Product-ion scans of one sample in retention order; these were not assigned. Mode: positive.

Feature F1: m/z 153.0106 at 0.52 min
97.0077 999
78.9957 394
141.0174 382
123.0080 345
140.9809 300
110.0197 245
101.0118 111
104.9947 103
88.9938 92
108.9896 91
109.0117 88
123.1585 86
138.9996 79
72.9358 69

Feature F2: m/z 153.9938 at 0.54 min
97.0074 999
123.0081 278
79.0181 199
139.0009 167
72.9376 166
102.0132 157
134.9233 150
140.9792 148
137.0443 148
110.9894 141
141.9816 127
142.9831 118
109.0127 114
125.9920 112

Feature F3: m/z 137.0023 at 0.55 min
95.0082 999
86.9923 809
95.9982 781
104.0145 701
86.0022 248
77.9879 245
116.0041 212
85.9831 104
87.9951 80
120.9658 79
99.0040 61
90.9465 58
87.9285 52
107.9855 44

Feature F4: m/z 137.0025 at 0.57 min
95.9982 999
95.0081 994
86.9921 939
104.0136 598
86.0028 431
77.9862 241
97.0040 234
105.0049 122
116.0118 110
120.9653 59
103.9251 54
86.9540 50
102.9569 44
74.9727 44

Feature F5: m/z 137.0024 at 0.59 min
95.0098 999
95.9982 370
86.9914 360
86.0022 240
104.0157 212
77.9858 141
116.0042 65
88.0011 52
94.9863 51
108.0103 44
90.9458 42
76.9943 37
117.0043 35
78.9929 34

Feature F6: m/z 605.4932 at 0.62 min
170.9577 999
545.4882 674
152.9477 367
155.9336 191
137.9248 187
188.9715 153
545.9888 152
171.9583 110
546.4883 85
168.9606 84
575.4927 76
321.9259 71
536.4857 70
576.4824 65

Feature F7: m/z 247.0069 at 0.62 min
159.0067 999
143.0137 613
187.0019 605
186.9277 450
143.9826 431
168.9927 349
171.9041 310
125.0024 210
168.9174 202
90.9044 166
140.9967 144
153.8943 132
125.9712 104
108.9128 90

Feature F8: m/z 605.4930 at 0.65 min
170.9577 999
545.4856 826
152.9476 540
575.4847 236
545.9895 187
566.4802 164
188.9679 112
546.4887 109
247.9329 104
173.9449 88
150.9533 85
566.9806 79
137.9252 68
536.4830 61

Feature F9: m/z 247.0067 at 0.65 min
159.0067 999
187.0020 766
143.0123 511
186.9288 487
168.9912 394
143.9840 375
125.0016 274
171.9053 239
153.8926 180
140.9984 155
168.9168 140
189.9164 124
171.9783 72
125.9729 66

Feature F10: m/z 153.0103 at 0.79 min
97.0077 999
141.0181 414
78.9964 290
140.9790 201
101.0132 185
118.0161 168
104.9940 161
88.9912 158
110.0189 134
90.9796 125
123.0086 118
108.9917 96
122.9675 94
90.9462 85

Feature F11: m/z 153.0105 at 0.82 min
97.0062 999
140.9812 382
78.9956 376
141.0187 359
101.0139 213
79.0169 205
104.9945 200
141.9911 185
110.0193 159
139.0007 143
118.0187 140
108.9901 126
90.9782 121
109.0129 95

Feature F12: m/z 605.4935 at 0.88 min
170.9589 999
545.4903 845
152.9485 507
575.4899 278
188.9704 231
154.9452 143
545.9874 131
137.9231 114
155.9366 113
171.9587 110
173.9463 107
247.9296 92
565.9622 81
566.4915 77

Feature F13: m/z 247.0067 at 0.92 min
159.0072 999
187.0025 801
143.0127 498
186.9281 462
168.9923 399
143.9830 393
171.9034 331
125.0014 267
153.8948 208
140.9979 192
168.9206 143
142.9788 133
125.9730 109
99.0059 75

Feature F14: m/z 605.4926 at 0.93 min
170.9567 999
545.4876 756
152.9478 386
155.9345 268
545.9881 226
575.4884 172
188.9696 141
546.4905 138
137.9226 119
536.4759 102
150.9528 87
172.9526 84
566.4866 80
575.9860 77

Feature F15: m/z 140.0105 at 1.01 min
97.0069 999
99.0029 460
124.9661 264
100.0108 235
70.9981 165
90.9816 152
76.9569 144
98.9869 136
119.0180 123
80.9955 114
104.9575 112
101.0040 105
78.9960 92
125.0011 90

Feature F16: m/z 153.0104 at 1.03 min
97.0082 999
78.9965 276
104.9956 237
141.0174 236
140.9801 209
101.0133 187
108.9895 134
123.0086 126
139.0036 82
109.0110 79
110.0208 78
88.9951 71
92.0071 62
118.0155 56

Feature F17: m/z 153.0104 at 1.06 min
97.0078 999
123.0096 649
78.9954 634
141.0166 342
101.0118 313
104.9940 184
141.9857 172
140.9799 154
79.0149 141
142.9975 140
88.9924 127
118.0159 126
110.0187 107
122.9691 101

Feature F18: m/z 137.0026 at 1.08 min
86.9923 999
95.9991 878
95.0087 512
86.0021 291
77.9868 283
76.9944 228
104.0141 195
99.0050 118
106.9966 109
97.9965 74
87.9963 69
96.9955 66
108.0140 61
77.9219 60

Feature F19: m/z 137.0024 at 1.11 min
95.9986 999
95.0086 751
86.9926 423
104.0158 347
77.9869 331
116.0063 277
97.0057 230
86.0027 168
125.0137 160
88.0032 89
87.9289 63
107.9886 56
94.8860 53
76.9919 52

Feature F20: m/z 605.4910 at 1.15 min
170.9575 999
545.4885 833
152.9475 550
155.9344 293
188.9664 271
545.9846 259
536.4854 210
321.9323 169
566.4760 134
575.4768 108
547.0012 102
319.9323 99
546.4861 89
137.9248 88

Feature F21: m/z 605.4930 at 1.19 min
170.9583 999
545.4882 812
152.9487 436
575.4937 153
155.9344 146
137.9257 136
545.9893 135
188.9689 122
566.4872 97
321.9311 87
546.9901 73
489.4994 69
154.9428 67
150.9436 67

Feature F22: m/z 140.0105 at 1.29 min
78.9958 999
97.0075 675
118.9927 515
99.0033 401
88.9822 398
90.9889 345
101.9944 250
124.9653 225
93.9836 212
98.8670 167
137.9495 147
120.0214 119
127.9537 109
102.9799 102

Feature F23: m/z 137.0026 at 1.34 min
95.0090 999
86.9930 686
95.9986 674
77.9874 352
86.0024 273
104.0154 145
87.9943 99
116.0051 93
97.0071 91
100.9875 87
102.8546 45
87.1047 43
90.9497 43
76.9984 39

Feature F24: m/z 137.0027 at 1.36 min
95.9989 999
95.0095 950
86.9918 831
104.0142 689
86.0031 467
97.0042 253
77.9895 251
107.9886 105
74.0150 76
87.9264 65
87.9986 59
80.9997 45
116.0045 43
91.9745 38

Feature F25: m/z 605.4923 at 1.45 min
545.4906 999
170.9582 752
152.9488 735
545.9887 327
188.9655 283
546.4867 246
155.9367 200
168.9633 182
247.9328 169
565.9700 133
536.4808 128
489.4859 116
150.9587 115
137.9222 103

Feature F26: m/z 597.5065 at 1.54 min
528.4984 999
519.4942 387
565.9573 229
528.9833 141
498.4945 135
154.9862 116
415.1660 107
507.5001 107
537.4962 104
519.9997 100
170.9575 98
566.4978 97
79.0200 93
442.6732 81

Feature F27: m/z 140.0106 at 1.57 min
99.0042 999
97.0075 840
78.9944 576
124.9607 293
117.0156 282
110.0079 277
80.9890 236
125.9736 181
122.9729 172
125.0070 117
101.9908 116
80.0003 105
127.9854 101
118.9920 90

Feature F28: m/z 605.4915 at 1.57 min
170.9586 999
545.4896 655
152.9476 429
575.4872 293
545.9946 181
155.9342 172
137.9250 159
489.4871 111
188.9709 110
168.9583 94
566.9718 89
566.4963 80
546.4819 73
545.4344 71

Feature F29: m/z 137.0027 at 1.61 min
95.0087 999
86.9917 676
95.9990 624
104.0147 448
86.0027 251
97.0075 87
77.9877 79
87.9999 67
116.0062 54
90.9436 36
116.9943 33
83.9657 32
120.9657 31
86.9617 29

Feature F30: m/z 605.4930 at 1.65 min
170.9584 999
545.4859 776
152.9470 444
155.9348 415
545.9886 240
575.5013 169
188.9700 157
546.4776 139
247.9306 124
576.4948 118
575.9985 114
137.9265 103
321.9269 96
173.9454 88

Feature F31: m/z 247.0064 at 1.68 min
159.0065 999
187.0036 552
186.9292 543
143.0117 531
143.9840 417
168.9175 385
125.0014 356
168.9919 350
171.9061 324
140.9982 224
90.9028 170
153.8956 121
108.9139 105
189.9164 81

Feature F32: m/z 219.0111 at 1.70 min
159.0074 999
143.9834 220
140.9989 148
158.9523 140
144.9722 64
125.9749 61
203.9747 57
98.0030 55
131.0886 52
219.0105 50
110.9849 45
160.0035 44
152.9596 44
127.0050 44

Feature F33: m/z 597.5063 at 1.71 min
528.4945 999
507.4905 241
451.4949 237
528.9992 155
247.9361 113
537.5289 106
395.4865 104
518.4360 96
520.9947 80
545.9799 79
154.9835 75
519.4865 73
215.1177 65
348.9811 61

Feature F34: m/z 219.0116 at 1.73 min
159.0077 999
143.9837 403
140.9976 193
219.0112 181
158.9546 151
125.9744 83
97.0064 73
160.0101 71
115.0552 60
157.0098 55
99.0013 51
127.9576 51
117.0139 50
161.9952 48

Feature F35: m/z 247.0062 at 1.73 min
159.0082 999
187.0025 664
143.0123 418
186.9289 339
171.9045 290
143.9842 260
168.9915 178
153.8936 148
125.9738 119
168.9190 118
125.0009 108
97.0080 89
140.9937 74
131.0878 57

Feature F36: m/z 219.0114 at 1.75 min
159.0078 999
143.9844 159
140.9976 152
219.0101 146
158.9552 102
99.0026 90
143.9280 56
145.9799 48
97.0080 47
121.0225 37
174.1015 34
93.0691 33
123.9777 33
167.0047 33

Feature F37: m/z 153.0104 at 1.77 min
97.0071 999
108.9893 320
78.9956 246
104.9950 227
118.0170 207
88.9921 195
140.9769 181
110.0179 173
123.0092 167
114.9971 126
99.0079 116
141.0165 108
106.9755 90
139.0047 87

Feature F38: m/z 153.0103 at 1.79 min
97.0069 999
78.9947 501
104.9953 306
141.0173 244
79.0204 228
139.0005 175
140.9813 175
123.0063 138
108.9914 137
141.9883 119
110.0199 116
118.0164 92
90.9807 88
90.9458 66

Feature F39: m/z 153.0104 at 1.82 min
97.0071 999
141.0170 257
101.0135 235
104.9943 192
140.9814 159
78.9940 120
141.9900 110
120.9447 104
88.9879 83
104.9631 83
108.9917 79
106.9744 73
79.0201 72
138.9997 65

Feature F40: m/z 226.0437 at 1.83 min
187.0305 999
169.0189 686
151.0078 430
134.9792 348
152.9884 296
205.0366 238
219.0167 227
196.0429 201
116.9852 190
98.9766 186
128.9865 167
149.0179 165
110.9764 160
166.0391 154

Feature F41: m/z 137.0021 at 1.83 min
95.0098 999
86.9924 909
95.9983 809
77.9880 573
104.0122 563
116.0059 307
86.0021 290
111.1010 89
78.9956 73
85.9674 63
87.9931 61
74.0115 54
87.9785 53
97.9957 52

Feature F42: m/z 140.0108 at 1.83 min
97.0077 999
78.9964 347
99.0020 324
110.0088 219
88.9907 144
101.9956 107
125.9542 100
110.9805 94
81.0141 86
79.0223 81
118.9955 79
80.9913 73
104.9716 70
118.0173 64

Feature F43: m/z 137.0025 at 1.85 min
95.0088 999
86.9923 855
95.9973 795
86.0026 377
77.9868 294
104.0141 268
116.0068 145
71.0106 106
125.0118 101
134.9231 74
113.0201 61
87.0936 59
99.0026 55
76.9923 44

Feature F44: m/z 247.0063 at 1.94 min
159.0083 999
143.0132 523
186.9287 512
187.0015 400
168.9918 336
140.9971 243
125.0017 229
171.9041 219
143.9838 215
153.8947 187
168.9181 181
125.9742 115
90.9023 101
189.9113 75

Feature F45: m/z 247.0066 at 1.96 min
159.0071 999
187.0022 654
186.9279 613
143.0128 414
168.9924 396
153.8956 394
168.9183 345
171.9045 309
125.0025 259
143.9842 240
140.9957 184
90.9054 145
204.9414 93
109.9786 93

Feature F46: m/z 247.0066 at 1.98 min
159.0072 999
187.0027 802
186.9283 561
168.9922 389
143.9849 371
125.0007 360
168.9179 332
143.0130 331
171.9049 278
90.9037 228
153.8952 199
189.9160 188
140.9961 114
158.9849 98

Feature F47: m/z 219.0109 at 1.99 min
159.0075 999
143.9840 403
219.0125 141
80.9921 83
140.9967 77
152.9651 68
158.9522 60
122.9848 53
97.0109 48
201.0001 47
143.9608 42
110.9901 36
150.0017 32
138.9991 32

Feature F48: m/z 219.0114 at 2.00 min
159.0082 999
143.9836 309
140.9987 162
125.9712 111
97.0069 110
88.9925 94
145.9805 87
143.9290 58
158.9588 47
116.0015 45
125.9160 43
134.9647 43
201.0005 42
122.9812 38

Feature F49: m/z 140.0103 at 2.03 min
99.0033 999
97.0079 967
124.9653 598
88.9919 328
110.0417 238
80.9947 210
122.9805 188
78.9962 181
103.9872 175
121.9524 174
118.8331 167
115.0190 158
122.9517 137
76.9671 134

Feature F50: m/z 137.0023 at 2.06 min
95.0099 999
95.9987 634
86.9926 571
104.0138 565
116.0058 292
77.9874 248
86.0021 222
87.9299 50
105.0204 38
125.0132 34
97.0023 32
74.9735 27
87.9923 26
95.1037 26

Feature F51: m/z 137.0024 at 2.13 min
95.0089 999
95.9977 544
86.9920 536
104.0152 423
86.0041 269
116.0048 164
77.9870 152
97.0037 139
87.9948 87
76.9988 79
99.0066 63
78.9914 63
120.9623 54
88.9878 54

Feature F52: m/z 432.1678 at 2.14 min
432.1666 999
314.1010 304
342.0939 251
353.0877 167
385.1138 143
227.0961 99
326.1005 94
417.1442 86
402.1154 85
299.0806 85
400.1415 74
315.1059 66
354.0948 66
310.0705 65

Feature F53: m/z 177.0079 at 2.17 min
95.0096 999
104.0143 396
86.0028 287
96.0072 251
116.0064 196
86.9955 119
147.0059 101
105.0104 100
125.0098 100
146.0077 83
117.0041 80
126.0101 62
87.9936 58
118.0008 57

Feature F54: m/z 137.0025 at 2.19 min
95.0089 999
95.9984 859
86.9911 814
104.0154 432
77.9869 257
86.0032 158
125.0115 144
116.0075 125
87.9930 67
78.9930 64
96.9826 49
107.9888 46
86.9314 43
109.9893 42

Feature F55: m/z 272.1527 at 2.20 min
272.1509 999
136.0630 438
185.0066 142
194.9940 127
166.9964 126
107.0103 116
141.0152 115
137.0685 89
123.0069 66
125.0017 66
157.0124 55
141.9857 41
242.1348 40
158.0643 37

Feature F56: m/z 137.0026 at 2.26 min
95.0090 999
86.9920 619
95.9979 465
86.0027 368
104.0150 282
116.0052 129
77.9872 105
105.0121 75
96.9971 56
102.9523 48
125.0106 47
92.9443 45
87.9611 42
87.9992 36

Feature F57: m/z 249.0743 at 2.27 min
188.9262 999
173.9031 761
149.0969 722
134.9790 661
170.9162 617
152.9904 587
155.8941 395
95.0090 390
119.0851 355
116.0038 295
105.0728 242
188.9985 236
134.9594 231
133.1050 223

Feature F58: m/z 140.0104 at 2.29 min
97.0075 999
99.0040 926
110.0087 763
80.9921 760
117.0113 224
124.9644 220
115.0129 215
122.0241 211
78.9923 195
125.9533 174
88.9959 135
109.9782 130
100.9881 128
106.9541 118

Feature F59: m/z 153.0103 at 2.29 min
97.0072 999
78.9977 445
123.0084 326
101.0137 294
118.0163 239
110.0182 143
104.9938 126
140.9826 122
132.0191 120
122.9689 105
123.9767 93
141.0166 90
143.9683 84
125.0007 80

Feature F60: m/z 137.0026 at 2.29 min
95.9985 999
86.9916 974
95.0096 888
104.0138 806
86.0030 348
116.0061 159
118.0015 124
76.9968 110
87.9967 109
77.9857 90
108.0104 83
87.9225 78
102.9513 68
78.0153 57

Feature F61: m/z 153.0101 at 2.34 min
97.0079 999
78.9939 224
141.0181 193
108.9901 192
104.9952 172
118.0177 155
100.9961 145
90.9797 132
110.0204 131
132.0164 122
140.9818 121
72.9350 98
123.0076 94
122.9715 91

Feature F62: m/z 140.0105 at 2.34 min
99.0026 999
97.0071 579
78.9960 548
124.9643 516
80.9915 285
104.9574 249
125.9738 203
117.0157 122
108.9711 109
76.9598 100
81.0302 99
91.9853 98
106.0041 96
115.0122 76

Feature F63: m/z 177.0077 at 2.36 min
95.0088 999
104.0136 464
86.0030 303
96.0071 261
116.0061 197
86.9935 151
117.0043 150
125.0118 103
126.0095 103
105.0114 88
108.9948 72
76.9967 68
147.0061 68
87.9963 63

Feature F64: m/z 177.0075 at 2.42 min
95.0089 999
104.0145 522
116.0063 418
86.0030 316
96.0054 299
117.0046 213
105.0133 196
86.9988 178
125.0115 96
147.0055 85
126.0098 79
118.0009 74
77.9888 57
146.0060 53

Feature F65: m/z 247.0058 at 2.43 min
187.0029 999
159.0074 971
186.9278 788
143.0130 637
171.9047 633
168.9913 560
143.9830 519
153.8964 416
168.9173 361
125.0023 347
90.9020 336
140.9986 266
189.9153 231
204.9352 166

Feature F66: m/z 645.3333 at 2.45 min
387.2540 999
79.0207 981
369.2480 335
237.1494 323
219.1389 242
137.0969 176
119.0896 168
151.1130 158
133.0970 152
370.2422 143
161.0976 138
135.0789 131
388.2528 121
173.1349 118

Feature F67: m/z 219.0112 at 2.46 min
159.0072 999
143.9816 368
140.9986 207
158.9544 129
200.9994 77
105.0493 58
160.9455 46
172.0792 45
157.0191 43
93.0712 42
120.0025 41
110.9897 41
79.0238 40
138.0634 39

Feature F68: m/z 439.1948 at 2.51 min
98.9750 999
177.0044 535
352.1749 505
134.9961 502
261.1798 498
116.9867 464
391.1794 403
158.9985 396
194.9982 371
133.1022 363
319.1623 319
400.1900 315
237.0141 304
317.1500 256

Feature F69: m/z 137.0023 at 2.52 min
95.0100 999
95.9985 988
86.9926 878
104.0151 525
86.0031 331
116.0061 238
77.9881 182
102.9536 109
107.9880 106
97.0026 85
125.0102 82
87.9999 81
98.0012 78
108.0094 72

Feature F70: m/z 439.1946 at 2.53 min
361.0737 999
98.9776 991
116.9886 694
400.1811 555
175.1104 501
352.2003 489
135.1150 351
361.1712 347
170.9980 339
158.9943 327
179.0227 324
134.9975 315
422.3401 307
113.0056 302

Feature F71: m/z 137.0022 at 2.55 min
95.9989 999
95.0086 887
86.9918 824
104.0133 394
86.0027 272
116.0058 167
77.9875 156
125.0129 82
78.9920 68
87.9292 62
102.9512 60
89.9973 56
97.0019 51
87.9868 48

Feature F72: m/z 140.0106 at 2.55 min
97.0069 999
124.9667 456
99.0023 389
79.0248 200
101.9922 190
79.0000 167
113.0020 135
110.9781 105
110.0107 90
88.9901 88
117.0399 88
128.0086 87
80.9904 85
104.0165 79

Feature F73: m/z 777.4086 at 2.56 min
79.0192 999
107.0892 746
485.3279 565
135.0812 496
417.2676 480
405.2626 449
399.2489 387
467.3209 363
177.1299 348
171.1204 331
121.1027 326
257.1910 312
443.2869 312
183.1154 290

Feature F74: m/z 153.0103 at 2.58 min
97.0069 999
141.0162 422
78.9949 373
110.0195 325
101.0141 236
123.0084 231
141.9846 212
104.9954 208
140.9756 204
118.0159 162
122.9676 161
88.9954 151
104.9574 139
111.0206 127

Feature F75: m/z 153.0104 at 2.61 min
97.0076 999
140.9802 528
141.0175 285
110.0178 249
108.9891 243
78.9958 168
118.0161 153
123.0074 135
108.9217 119
79.0190 98
138.9986 96
125.0057 90
101.0144 81
90.9440 78

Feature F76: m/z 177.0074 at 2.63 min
95.0093 999
104.0149 341
96.0051 302
86.0029 255
86.9957 205
116.0062 191
117.0037 139
118.0004 98
105.0125 86
146.0078 75
97.0052 73
147.0062 58
108.9960 58
87.9950 51

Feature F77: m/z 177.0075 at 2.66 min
95.0090 999
104.0143 588
96.0072 323
86.0029 299
86.9929 203
125.0121 171
116.0059 155
118.0007 150
97.0030 133
126.0101 119
146.0062 111
117.0054 101
76.9973 96
105.0135 80

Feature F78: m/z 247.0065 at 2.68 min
186.9297 999
187.0026 832
159.0061 817
171.9043 645
143.9823 518
168.9176 483
153.8950 469
143.0099 363
125.0030 352
168.9942 292
189.9147 199
90.9044 155
140.9952 151
204.9398 139

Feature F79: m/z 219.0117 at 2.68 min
159.0074 999
143.9840 289
140.9963 178
80.9907 82
161.9928 74
99.0037 51
161.0034 50
160.0229 48
219.0089 48
144.9879 47
162.9817 41
144.9470 36
168.9528 33
160.9585 31

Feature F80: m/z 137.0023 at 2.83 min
95.0100 999
86.9926 575
95.9993 525
104.0157 487
116.0062 265
86.0028 163
77.9866 113
125.0136 58
87.9979 50
95.9759 49
78.9916 47
77.9733 47
87.0550 44
76.9977 42

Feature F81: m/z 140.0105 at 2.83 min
97.0090 999
99.0023 788
78.9996 446
117.0165 245
134.1644 230
80.9909 208
122.9811 173
110.0060 163
90.9899 161
122.9498 131
89.9904 128
106.9548 127
120.9873 127
125.9721 125

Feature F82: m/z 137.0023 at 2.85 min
86.9916 999
95.0090 815
95.9986 659
104.0138 246
77.9872 190
86.0025 180
116.0058 156
87.9969 109
97.0013 93
76.9963 87
102.9548 75
78.0153 70
125.0100 53
79.0125 40

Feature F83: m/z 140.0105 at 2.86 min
97.0066 999
78.9958 560
99.0030 463
127.9594 411
122.0201 320
124.9642 265
101.9957 222
110.0088 217
119.0116 212
117.0135 191
110.9856 179
90.9877 177
79.0204 171
124.9997 130

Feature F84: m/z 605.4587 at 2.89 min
303.2328 999
257.2279 882
559.4535 748
149.1343 735
193.1237 623
147.1179 604
135.1178 560
605.4559 552
121.1021 540
201.1647 535
159.1174 514
133.1018 504
161.1346 498
175.1502 438

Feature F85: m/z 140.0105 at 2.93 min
97.0084 999
99.0035 658
80.9905 463
125.0020 335
127.9437 217
78.9951 169
89.9721 138
125.9729 130
88.9920 120
109.0094 111
93.9784 106
101.0021 99
90.9882 99
108.9915 97

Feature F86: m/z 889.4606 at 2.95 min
79.0200 999
437.3423 730
203.1800 430
455.3499 370
409.3473 343
189.1638 279
438.3496 189
177.1649 174
163.1502 163
201.1645 154
175.1498 132
410.3479 128
391.3337 123
215.1801 118

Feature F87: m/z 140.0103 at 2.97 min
99.0037 999
79.0219 375
97.0063 345
101.9931 265
117.0161 241
124.9658 206
123.9955 205
125.9771 182
118.9970 179
78.9956 127
108.9711 101
88.9881 93
109.0011 90
110.0073 81

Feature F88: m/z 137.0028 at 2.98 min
95.0082 999
86.9918 790
95.9991 679
104.0141 533
86.0029 383
116.0063 248
77.9865 215
97.0062 93
87.9276 70
87.9899 49
71.0072 36
109.0010 33
94.9789 33
127.0159 32

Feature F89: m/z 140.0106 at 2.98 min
97.0059 999
99.0013 773
78.9949 749
124.9633 740
110.0087 622
127.9524 449
80.9906 412
125.0020 360
88.9920 344
125.9745 297
89.9847 288
114.9794 281
97.9962 262
101.9908 252

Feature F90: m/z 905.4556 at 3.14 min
471.3478 999
453.3398 898
201.1635 600
189.1630 429
472.3507 424
435.3227 400
187.1484 380
175.1501 305
219.1766 299
407.3322 285
109.1021 218
247.1676 200
203.1809 193
205.1613 192

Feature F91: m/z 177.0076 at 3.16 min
95.0092 999
104.0145 419
96.0051 278
86.0023 251
116.0066 233
117.0038 224
105.0129 137
86.9984 115
147.0063 76
125.0128 73
77.9879 70
76.9981 53
91.0537 52
126.0081 52

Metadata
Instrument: Maxis II HD Bruker q-TOF
Preparation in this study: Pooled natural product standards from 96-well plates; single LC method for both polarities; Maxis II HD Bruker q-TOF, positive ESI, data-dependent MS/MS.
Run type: standard
Data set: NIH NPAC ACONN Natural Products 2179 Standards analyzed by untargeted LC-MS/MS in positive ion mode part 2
